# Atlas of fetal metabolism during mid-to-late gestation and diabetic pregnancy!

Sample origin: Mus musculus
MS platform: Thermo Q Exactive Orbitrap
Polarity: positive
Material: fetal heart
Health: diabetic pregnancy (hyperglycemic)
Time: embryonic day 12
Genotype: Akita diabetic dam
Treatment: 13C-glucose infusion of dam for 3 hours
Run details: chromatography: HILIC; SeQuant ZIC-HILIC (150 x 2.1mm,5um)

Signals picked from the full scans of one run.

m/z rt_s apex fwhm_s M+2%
400.1148 352 1.6e5 28 -
203.1391 352 1.3e5 28 -
482.1548 352 1.2e5 25 -
116.0354 352 9.6e4 9 -
456.1033 352 4.8e4 32 -
420.0888 352 4.0e4 16 -
602.3599 352 3.7e4 13 -
752.3676 352 3.1e4 19 -
416.0882 352 2.6e4 19 -
504.1362 352 2.2e4 13 -
245.1495 352 2.1e4 16 -
245.1243 352 2.0e4 13 -
327.2229 352 1.6e4 16 -
233.1133 352 1.5e4 13 -
116.0803 355 2.7e5 26 -
116.0892 355 2.4e5 22 -
731.2399 355 1.7e5 26 -
286.1758 355 1.2e5 29 -
354.2019 355 1.0e5 26 -
397.3423 355 9.6e4 26 -
212.1771 355 6.9e4 35 -
309.1474 355 6.3e4 26 -
786.1632 355 5.8e4 26 -
337.1602 355 3.4e4 16 -
360.0790 355 3.4e4 23 -
171.0897 355 2.1e4 19 -
189.1233 358 2.2e5 26 -
120.0844 358 6.0e4 19 -
219.1339 358 4.9e4 35 -
371.1219 358 3.9e4 19 -
381.1800 358 3.8e4 13 -
174.1488 358 3.5e4 26 -
113.1080 358 3.3e4 25 -
343.2337 361 2.0e5 23 -
160.0345 361 1.1e5 29 -
172.1204 361 8.7e4 26 -
253.1158 361 6.3e4 23 -
90.0555 361 1.9e4 19 -
122.0761 365 2.0e5 13 -
154.0265 365 8.6e4 23 -
284.0986 365 6.3e4 29 -
260.1968 365 3.5e4 19 -
306.0807 365 2.8e4 16 -
136.0758 368 2.0e5 26 -
173.0921 368 1.5e5 32 -
200.0586 368 1.4e5 26 -
369.2130 368 1.4e5 29 -
115.0506 368 1.4e5 23 -
248.1240 368 1.2e5 19 -
411.1461 368 9.1e4 23 -
204.0631 368 9.1e4 16 -
122.0631 368 8.1e4 26 -
122.0714 368 6.7e4 23 -
122.0738 368 6.4e4 36 -
244.1290 368 5.5e4 29 -
155.1544 368 4.7e4 29 -
422.1583 368 4.5e4 32 -
326.0138 368 4.0e4 23 -
104.0823 368 3.5e4 39 -
360.1222 368 3.3e4 22 -
70.0638 368 3.1e4 19 -
122.1171 371 2.2e5 16 -
124.0854 371 2.0e5 23 -
123.0785 371 1.6e5 26 -
160.1865 371 1.5e5 29 -
122.0873 371 1.0e5 26 -
273.1227 371 1.0e5 20 -
162.0964 371 9.6e4 32 -
226.0449 371 9.1e4 23 -
250.1445 371 8.6e4 13 -
272.0798 371 6.5e4 29 -
116.1434 371 6.5e4 23 -
322.1258 371 5.7e4 19 -
147.0442 371 4.4e4 23 -
209.0687 371 3.9e4 48 -
119.0494 371 3.4e4 16 -
165.0547 374 2.3e5 26 -
162.1236 374 2.2e5 22 -
161.0921 374 1.9e5 20 -
162.0840 374 1.9e5 16 -
254.1235 374 1.8e5 22 -
122.0851 374 1.7e5 33 -
144.0632 374 1.6e5 26 -
160.1235 374 1.1e5 19 -
122.0998 374 9.6e4 29 -
212.0593 374 7.5e4 42 -
160.1191 374 6.8e4 29 -
122.0887 374 6.7e4 22 -
292.1863 374 4.4e4 29 -
157.0973 374 4.0e4 61 -
121.9738 374 3.7e4 26 -
360.2126 374 3.4e4 32 -
122.0922 374 3.2e4 26 -
255.1547 374 3.2e4 22 -
116.0976 374 3.1e4 16 -
91.2876 374 2.0e4 42 -
161.1305 377 1.7e5 22 -
122.0451 377 1.7e5 33 -
163.0919 377 1.0e5 26 -
201.1234 377 9.8e4 22 -
